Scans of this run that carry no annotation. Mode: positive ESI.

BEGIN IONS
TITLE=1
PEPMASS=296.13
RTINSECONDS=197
134.96 392
140.15 414
148.46 364
164.09 999
180.91 407
185.93 364
203.94 328
230.92 392
233.91 385
252.05 385
258.97 342
274.43 335
275.97 364
281.74 364
END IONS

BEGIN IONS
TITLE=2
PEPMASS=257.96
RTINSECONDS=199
63.64 273
118.41 320
136.93 217
182.93 302
183.94 283
191.95 221
198.92 999
200.93 236
211.94 250
216.93 551
218.95 236
234.94 368
235.96 330
236.95 302
END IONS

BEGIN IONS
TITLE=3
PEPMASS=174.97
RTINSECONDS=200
59.04 227
115.45 241
115.97 218
120.94 223
133.98 481
134.94 268
138.95 963
142.98 418
143.00 295
156.96 726
164.46 245
166.96 268
167.51 291
174.97 999
END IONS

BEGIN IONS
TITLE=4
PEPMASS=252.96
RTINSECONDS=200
155.99 215
197.89 226
198.93 999
199.93 322
200.92 437
213.94 226
216.93 540
217.93 233
218.93 285
221.92 244
234.95 559
235.95 274
237.95 222
252.95 218
END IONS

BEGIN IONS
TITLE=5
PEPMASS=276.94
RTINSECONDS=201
59.43 229
116.93 234
134.94 359
162.94 338
190.94 307
197.43 270
198.93 890
200.95 239
206.98 265
216.95 338
230.92 224
234.95 999
252.96 219
261.93 270
END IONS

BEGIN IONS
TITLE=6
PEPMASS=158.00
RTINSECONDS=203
70.86 464
77.06 491
89.46 456
97.96 421
106.14 491
106.96 491
116.47 535
116.93 999
124.98 894
133.98 973
134.46 447
134.48 491
134.94 798
155.97 561
END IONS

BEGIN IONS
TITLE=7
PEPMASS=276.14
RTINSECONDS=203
54.93 326
69.89 415
73.10 320
134.94 571
137.02 320
158.93 299
175.91 380
183.93 313
188.92 340
197.88 326
198.93 693
216.40 313
232.88 320
234.95 999
END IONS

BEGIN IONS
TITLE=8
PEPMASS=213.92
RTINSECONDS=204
104.96 483
115.97 475
117.96 435
124.97 919
126.97 427
129.13 427
133.98 999
134.95 467
136.11 419
136.95 475
146.02 604
147.92 459
152.96 443
163.96 451
END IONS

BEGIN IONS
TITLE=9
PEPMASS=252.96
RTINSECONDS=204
45.78 275
177.89 275
180.92 464
183.91 251
188.00 270
198.93 672
199.93 256
200.92 256
201.85 251
216.94 402
218.94 412
234.95 999
236.95 379
252.96 383
END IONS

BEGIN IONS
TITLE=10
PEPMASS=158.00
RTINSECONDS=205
89.95 532
98.46 431
98.95 412
102.95 477
104.94 449
105.03 504
106.97 431
115.97 935
116.47 651
119.03 477
124.98 843
133.98 999
142.98 440
152.96 477
END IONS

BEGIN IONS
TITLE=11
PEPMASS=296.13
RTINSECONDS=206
61.81 287
92.32 307
121.05 266
149.07 246
157.70 297
164.09 999
164.13 333
165.10 297
211.37 261
228.91 318
234.95 230
242.91 287
260.92 251
270.93 277
END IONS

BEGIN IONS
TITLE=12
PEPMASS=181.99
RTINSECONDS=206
86.09 401
88.95 464
111.97 409
116.20 566
116.94 338
118.95 401
133.98 716
134.49 511
136.95 338
138.99 378
142.99 999
145.96 385
156.97 393
174.97 362
END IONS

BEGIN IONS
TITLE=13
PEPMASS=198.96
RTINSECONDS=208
46.79 256
49.80 284
56.81 256
76.63 284
122.95 535
138.95 999
138.96 980
156.96 488
158.97 350
162.94 256
166.97 260
174.97 620
174.98 374
176.98 369
END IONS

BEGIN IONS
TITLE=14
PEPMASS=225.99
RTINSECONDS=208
104.96 340
109.09 327
116.93 563
120.95 282
122.95 288
138.96 640
139.96 282
156.97 999
165.93 263
166.95 301
174.41 263
184.97 435
192.02 263
210.99 288
END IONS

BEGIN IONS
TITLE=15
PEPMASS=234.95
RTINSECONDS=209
117.36 481
143.98 608
145.24 445
165.92 572
178.93 500
180.92 999
188.94 445
198.93 745
207.94 472
217.94 472
218.94 618
226.84 527
230.92 472
234.96 854
END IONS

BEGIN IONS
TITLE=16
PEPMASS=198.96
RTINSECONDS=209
64.74 316
106.99 411
116.93 494
122.96 283
122.98 283
138.25 305
138.96 466
139.96 361
140.96 444
152.95 283
156.96 999
159.00 294
167.96 311
174.98 860
END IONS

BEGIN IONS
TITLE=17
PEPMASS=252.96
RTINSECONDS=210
136.96 218
136.97 218
165.98 199
180.92 249
181.85 214
198.58 199
198.93 999
199.92 276
200.93 444
216.94 325
234.95 639
234.99 218
238.91 218
252.96 368
END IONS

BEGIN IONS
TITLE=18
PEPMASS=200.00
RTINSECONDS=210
65.23 422
104.92 350
122.95 539
134.92 331
138.96 480
140.96 733
156.97 772
158.04 363
158.97 661
170.96 428
174.97 999
176.98 610
177.00 344
192.98 357
END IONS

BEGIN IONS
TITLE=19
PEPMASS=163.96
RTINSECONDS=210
69.36 315
88.96 433
115.98 669
120.95 378
121.96 268
124.97 598
133.98 999
134.98 417
138.95 401
142.98 834
144.98 527
152.95 464
154.96 354
156.96 307
END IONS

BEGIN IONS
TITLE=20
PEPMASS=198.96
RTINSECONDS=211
104.07 306
107.00 472
120.95 472
120.96 387
122.95 527
134.95 311
138.95 517
140.66 301
140.95 371
156.96 999
157.96 306
174.97 969
175.97 381
176.98 452
END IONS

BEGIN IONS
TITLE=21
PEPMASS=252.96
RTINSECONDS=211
67.11 302
138.96 256
146.35 251
158.25 256
180.92 302
198.93 502
200.92 251
208.93 330
216.94 990
218.93 293
234.69 283
234.95 999
236.94 256
252.96 321
END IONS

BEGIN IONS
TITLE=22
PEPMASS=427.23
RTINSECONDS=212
56.59 353
140.08 539
143.08 999
161.10 365
171.08 772
181.07 341
213.13 544
255.14 694
293.89 371
306.86 413
350.86 389
368.86 443
404.30 359
407.85 353
END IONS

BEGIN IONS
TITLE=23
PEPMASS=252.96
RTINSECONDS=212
121.35 187
140.92 235
143.07 180
177.57 280
180.92 190
191.94 194
198.93 512
200.93 180
212.93 214
216.94 999
231.93 183
234.95 581
235.95 221
239.94 180
END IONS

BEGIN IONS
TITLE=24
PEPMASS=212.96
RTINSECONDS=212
88.95 999
101.96 475
115.97 485
122.95 524
134.48 679
142.99 921
143.50 514
143.95 524
143.98 611
148.95 485
152.96 495
154.95 504
156.98 747
171.08 514
END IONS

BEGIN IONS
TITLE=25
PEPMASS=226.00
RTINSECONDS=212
129.22 470
136.01 435
136.08 461
138.96 546
146.92 487
154.29 444
156.98 495
160.91 717
168.92 999
174.99 743
182.93 418
184.97 401
195.00 418
204.92 452
END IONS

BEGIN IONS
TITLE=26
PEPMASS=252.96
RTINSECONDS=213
112.93 118
120.96 122
133.21 103
143.94 116
157.33 111
193.89 109
194.12 128
198.93 315
200.95 109
216.94 351
230.95 126
234.95 999
252.95 179
252.97 101
END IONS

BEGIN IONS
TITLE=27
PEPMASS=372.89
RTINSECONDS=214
57.89 472
111.16 480
153.95 385
176.90 393
185.11 378
186.62 393
243.87 401
303.87 425
308.92 425
318.86 850
330.87 393
338.90 472
346.86 393
354.88 999
END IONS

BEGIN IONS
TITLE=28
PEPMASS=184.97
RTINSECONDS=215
97.96 322
106.96 235
108.96 239
115.97 417
116.94 268
120.96 289
124.98 846
133.98 999
134.98 223
138.96 359
142.98 892
145.96 223
156.97 376
172.98 227
END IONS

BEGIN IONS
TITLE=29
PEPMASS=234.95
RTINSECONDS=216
120.95 381
142.99 357
146.94 388
163.43 351
163.96 345
172.98 339
178.90 351
178.92 339
191.94 394
198.93 636
216.94 545
217.93 533
219.58 424
234.95 999
END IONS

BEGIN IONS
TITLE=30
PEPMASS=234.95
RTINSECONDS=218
125.02 563
143.91 478
157.98 500
158.39 521
174.73 510
180.92 670
186.94 489
191.95 563
192.97 723
196.93 510
198.93 999
200.93 606
201.87 574
231.44 510
END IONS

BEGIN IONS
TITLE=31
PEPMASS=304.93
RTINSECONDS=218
65.57 515
72.17 587
149.13 484
177.91 618
215.95 525
220.42 546
226.97 463
234.06 474
248.90 608
260.92 649
263.91 999
282.12 546
291.89 463
305.17 515
END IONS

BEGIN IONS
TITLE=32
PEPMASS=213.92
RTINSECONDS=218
79.47 527
100.24 563
115.97 545
133.98 963
134.98 509
142.98 999
143.00 500
143.98 618
145.96 490
146.96 554
148.95 554
168.98 599
170.96 472
173.47 509
END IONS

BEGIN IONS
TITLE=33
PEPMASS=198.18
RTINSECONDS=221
45.39 269
56.83 250
118.93 336
120.95 389
139.95 322
140.96 725
148.95 293
150.95 307
156.96 884
157.06 283
158.97 528
174.98 999
176.98 331
181.97 255
END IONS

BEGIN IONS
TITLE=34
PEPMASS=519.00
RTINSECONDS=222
159.65 796
188.99 728
229.93 728
258.83 931
283.14 728
310.96 948
324.89 999
339.47 779
348.44 762
431.93 711
435.94 745
443.99 745
457.79 711
501.23 728
END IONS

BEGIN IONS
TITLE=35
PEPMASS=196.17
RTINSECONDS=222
65.31 266
69.58 202
86.79 266
104.02 310
106.73 236
106.98 221
114.45 246
116.93 221
120.20 182
120.95 482
134.94 251
138.95 999
156.96 502
174.98 325
END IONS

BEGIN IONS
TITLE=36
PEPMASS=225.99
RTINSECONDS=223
75.41 571
120.95 680
139.11 417
139.96 604
146.96 417
156.97 538
164.47 505
165.97 714
167.17 483
175.98 999
178.96 626
184.97 659
185.98 439
196.95 571
END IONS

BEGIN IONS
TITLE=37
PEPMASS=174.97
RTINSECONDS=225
86.87 287
97.95 281
106.96 254
122.95 243
124.98 342
133.25 243
134.48 265
134.94 375
134.98 320
136.41 353
138.95 999
143.99 276
156.96 243
174.97 668
END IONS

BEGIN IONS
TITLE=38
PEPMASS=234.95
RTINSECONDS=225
112.08 494
140.98 525
148.96 535
168.93 525
173.99 535
174.44 525
177.92 504
183.44 525
186.92 535
198.93 999
198.96 545
218.94 747
225.46 656
234.95 515
END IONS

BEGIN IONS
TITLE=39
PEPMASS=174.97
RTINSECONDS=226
74.48 280
96.79 280
97.96 280
123.95 293
133.98 466
134.94 406
134.97 326
138.95 493
139.94 293
140.96 326
150.95 340
156.96 999
158.98 393
174.97 799
END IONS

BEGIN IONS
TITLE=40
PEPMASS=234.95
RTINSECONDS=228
57.32 284
113.05 304
163.90 351
170.96 271
181.92 291
184.97 271
194.44 404
198.93 999
200.95 278
208.11 284
216.94 324
232.96 331
234.61 278
234.95 390
END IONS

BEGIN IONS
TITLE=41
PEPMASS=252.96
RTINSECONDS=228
65.18 207
127.21 219
130.64 215
151.94 227
180.91 244
186.41 248
198.93 695
199.95 252
200.93 223
208.03 211
208.92 227
216.94 471
234.95 999
252.95 459
END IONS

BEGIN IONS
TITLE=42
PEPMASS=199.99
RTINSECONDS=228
120.94 282
120.96 479
136.94 267
138.95 676
140.95 515
150.68 262
156.97 999
157.96 459
158.97 656
163.68 272
174.47 272
175.97 267
176.98 363
191.95 267
END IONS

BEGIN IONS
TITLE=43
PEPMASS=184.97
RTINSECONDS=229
88.96 220
97.96 187
101.95 176
115.97 389
120.95 187
124.98 224
126.48 228
133.98 999
134.48 217
135.97 176
142.99 540
145.95 180
159.09 206
163.99 213
END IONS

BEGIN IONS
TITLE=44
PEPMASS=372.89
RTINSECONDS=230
188.10 509
224.12 603
229.17 424
240.11 481
247.36 471
247.89 462
288.94 434
295.11 547
302.87 452
309.38 537
320.88 594
336.88 688
346.86 443
354.88 999
END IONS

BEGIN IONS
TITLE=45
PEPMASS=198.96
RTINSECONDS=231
47.31 145
102.91 151
120.95 364
121.95 168
122.95 252
134.12 154
138.95 512
140.96 515
156.96 999
158.97 266
174.98 535
175.97 316
176.98 619
194.98 238
END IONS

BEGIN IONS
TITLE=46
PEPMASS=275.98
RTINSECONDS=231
62.81 222
71.21 247
111.15 252
140.44 303
147.08 308
147.12 222
175.06 343
183.91 232
192.71 242
198.93 646
216.94 999
219.95 242
234.95 379
242.88 227
END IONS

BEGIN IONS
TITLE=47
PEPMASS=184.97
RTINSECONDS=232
97.96 529
104.96 470
106.96 879
115.97 760
116.47 802
120.95 478
124.98 470
125.48 563
133.98 487
138.96 529
140.83 504
142.98 598
154.96 999
170.97 487
END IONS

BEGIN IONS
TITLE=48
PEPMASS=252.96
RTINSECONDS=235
107.62 292
132.62 367
149.65 292
173.91 330
174.99 281
178.42 346
198.93 599
200.93 723
201.94 302
216.94 567
217.93 421
234.95 999
235.95 410
252.96 292
END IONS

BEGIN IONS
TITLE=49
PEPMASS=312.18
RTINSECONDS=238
100.07 958
125.07 383
127.59 404
128.60 383
182.12 390
190.63 534
215.87 417
240.18 404
254.91 500
258.90 705
260.89 445
276.91 999
286.90 410
294.92 951
END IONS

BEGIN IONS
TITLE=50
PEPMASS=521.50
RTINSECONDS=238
129.10 999
159.12 609
185.11 609
228.11 586
256.46 586
262.92 551
272.07 597
288.20 746
302.45 551
330.48 632
348.31 586
371.86 551
433.50 632
445.75 562
END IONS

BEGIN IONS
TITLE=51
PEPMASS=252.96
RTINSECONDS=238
61.62 286
101.96 254
138.97 286
139.56 270
156.98 265
172.91 281
175.01 254
189.91 270
198.93 999
207.10 400
216.94 481
234.95 939
236.85 259
252.96 259
END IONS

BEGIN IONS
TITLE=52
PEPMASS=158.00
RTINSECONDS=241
66.73 272
97.96 285
106.96 383
115.97 311
116.93 350
120.94 266
124.97 389
133.98 999
138.46 350
138.94 331
140.97 260
142.99 564
152.95 370
154.99 331
END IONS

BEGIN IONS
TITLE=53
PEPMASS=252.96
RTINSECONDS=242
72.26 190
138.96 291
147.70 194
154.06 222
180.93 490
181.77 218
183.93 245
198.93 785
214.91 194
216.94 381
234.95 999
235.96 249
236.95 373
252.95 288
END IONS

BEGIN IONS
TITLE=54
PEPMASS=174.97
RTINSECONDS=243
88.98 300
97.96 313
112.15 294
118.94 374
120.95 294
130.61 313
134.94 319
138.95 631
142.98 343
150.01 306
152.95 552
156.96 588
174.97 999
175.00 276
END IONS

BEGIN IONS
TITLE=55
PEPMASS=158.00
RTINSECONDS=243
88.95 453
89.95 330
97.96 315
114.45 353
115.97 438
116.48 415
124.98 945
133.98 999
138.97 415
142.98 745
143.48 400
143.99 415
154.96 338
157.96 353
END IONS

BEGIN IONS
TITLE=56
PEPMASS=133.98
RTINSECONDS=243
65.97 387
81.46 245
88.95 999
106.97 581
108.79 204
116.93 510
125.06 71
133.98 194
END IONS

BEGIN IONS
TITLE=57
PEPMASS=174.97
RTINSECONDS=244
65.00 495
65.93 449
84.12 385
116.97 422
119.46 467
133.98 458
134.94 779
138.95 962
139.95 486
140.96 403
144.00 412
156.96 550
158.96 394
174.97 999
END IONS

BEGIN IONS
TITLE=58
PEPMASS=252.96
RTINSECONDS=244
67.81 291
87.65 322
138.97 344
144.67 291
148.95 275
149.70 354
163.85 296
180.93 317
187.06 280
198.93 639
203.65 280
218.94 307
234.95 999
252.94 608
END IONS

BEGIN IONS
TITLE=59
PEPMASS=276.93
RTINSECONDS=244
107.06 260
118.54 297
146.10 255
152.95 291
167.53 276
198.93 323
201.06 270
205.04 265
214.01 265
216.06 250
216.94 245
224.92 270
234.95 999
234.99 323
END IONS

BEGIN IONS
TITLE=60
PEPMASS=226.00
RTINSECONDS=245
120.93 303
122.96 310
127.95 338
135.10 262
138.96 379
141.96 324
143.08 296
144.89 296
148.96 317
156.97 999
174.98 475
184.97 462
192.92 289
226.15 310
END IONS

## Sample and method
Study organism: Actinomyces
Acquired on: maXis
Data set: ICBG Stuffs Upload
Keywords: proteomics
Accession: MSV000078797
